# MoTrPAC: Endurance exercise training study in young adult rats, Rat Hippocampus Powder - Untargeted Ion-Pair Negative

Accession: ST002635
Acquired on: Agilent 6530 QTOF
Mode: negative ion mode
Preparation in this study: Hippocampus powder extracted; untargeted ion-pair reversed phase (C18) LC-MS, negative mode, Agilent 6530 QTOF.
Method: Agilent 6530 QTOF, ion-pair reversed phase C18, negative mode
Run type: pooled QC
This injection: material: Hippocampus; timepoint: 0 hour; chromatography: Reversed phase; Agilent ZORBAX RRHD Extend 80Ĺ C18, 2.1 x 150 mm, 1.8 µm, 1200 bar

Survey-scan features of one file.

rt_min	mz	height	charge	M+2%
0.19	634.885	1.1e3	-	-
0.28	518.953	9.5e2	-	-
0.29	576.936	1.0e3	-	-
0.31	756.941	1.1e3	-	-
0.34	640.956	9.6e2	-	-
0.38	618.921	1.1e3	-	-
0.39	468.882	9.3e2	-	-
0.43	614.917	1.2e3	-	-
0.43	440.969	1.1e3	-	-
0.43	574.951	9.9e2	-	-
0.46	516.957	1.6e3	-	-
0.46	534.919	1.3e3	-	-
0.46	374.991	1.3e3	-	-
0.49	698.932	1.1e3	-	-
0.49	574.946	1.0e3	-	-
0.58	736.897	1.1e3	-	-
0.58	628.869	9.0e2	-	-
0.59	634.927	9.7e2	-	-
0.59	576.936	9.5e2	-	-
0.59	776.905	9.1e2	-	-
0.61	518.951	1.0e3	-	-
0.64	692.914	1.1e3	-	-
0.66	734.909	1.2e3	-	-
0.66	540.971	1.2e3	-	-
0.68	616.919	1.2e3	1	-
0.69	636.880	9.7e2	-	-
0.69	656.948	9.5e2	-	-
0.79	662.987	9.5e2	-	-
0.83	516.954	2.0e3	-	-
0.83	552.883	1.1e3	-	-
0.86	116.929	2.4e3	-	-
0.86	538.997	1.4e3	-	-
0.86	558.954	1.0e3	-	-
0.89	616.930	1.8e3	-	-
0.89	576.899	9.6e2	-	-
0.93	340.993	9.0e2	-	-
0.94	622.977	1.3e3	-	-
0.94	522.973	1.1e3	-	-
0.99	678.956	3.4e3	-	-
0.99	820.964	3.4e3	-	-
1.01	809.018	4.0e3	-	-
1.01	962.958	4.0e3	-	-
1.01	946.978	3.4e3	-	-
1.01	940.962	3.4e3	-	-
1.01	993.031	3.3e3	-	-
1.01	1038.938	3.3e3	-	-
1.01	858.954	2.8e3	-	-
1.01	1107.980	2.7e3	-	-
1.01	1061.938	2.6e3	-	-
1.01	738.951	2.2e3	-	-
1.01	836.934	2.0e3	-	-
1.02	1011.003	3.3e3	-	-
1.02	1141.940	3.0e3	-	-
1.02	956.935	2.5e3	-	-
1.02	788.918	2.0e3	-	-
1.04	872.924	3.6e3	-	-
1.07	1051.940	2.0e3	-	-
1.09	872.944	4.0e3	-	-
1.09	496.986	3.9e3	-	-
1.09	774.961	3.8e3	-	-
1.09	927.891	3.7e3	-	-
1.09	757.988	3.4e3	-	-
1.09	464.040	3.2e3	-	-
1.11	928.889	4.2e3	-	-
1.11	940.865	3.6e3	-	-
1.11	1147.450	3.5e3	1	-
1.11	968.934	3.4e3	-	-
1.11	773.964	3.0e3	-	-
1.11	929.023	2.9e3	-	-
1.11	995.928	2.9e3	-	-
1.11	578.995	2.7e3	-	-
1.11	946.001	2.6e3	1	-
1.11	934.943	2.4e3	-	-
1.11	685.079	2.3e3	-	-
1.11	918.964	2.1e3	-	-
1.12	1031.930	4.3e3	-	-
1.12	254.984	4.3e3	-	-
1.12	323.017	4.2e3	-	-
1.12	1015.954	4.1e3	-	-
1.12	1066.445	4.0e3	2	-
1.12	1074.433	4.0e3	1	-
1.12	1114.437	4.0e3	2	-
1.12	1137.901	3.9e3	-	-
1.12	1148.937	3.9e3	1	-
1.12	1197.943	3.8e3	-	-
1.12	1039.919	3.6e3	-	-
1.12	1171.420	3.6e3	1	77
1.12	981.078	3.5e3	-	-
1.12	469.059	3.2e3	-	-
1.12	942.864	3.2e3	-	-
1.12	405.027	3.2e3	-	-
1.12	1106.446	3.2e3	1	-
1.12	1131.417	3.2e3	-	-
1.12	813.061	3.0e3	-	-
1.12	967.961	3.0e3	-	-
1.12	1131.964	2.9e3	-	-
1.12	1024.443	2.8e3	-	-
1.12	241.008	2.8e3	-	-
1.12	1065.447	2.8e3	-	-
1.12	1057.459	2.8e3	-	-
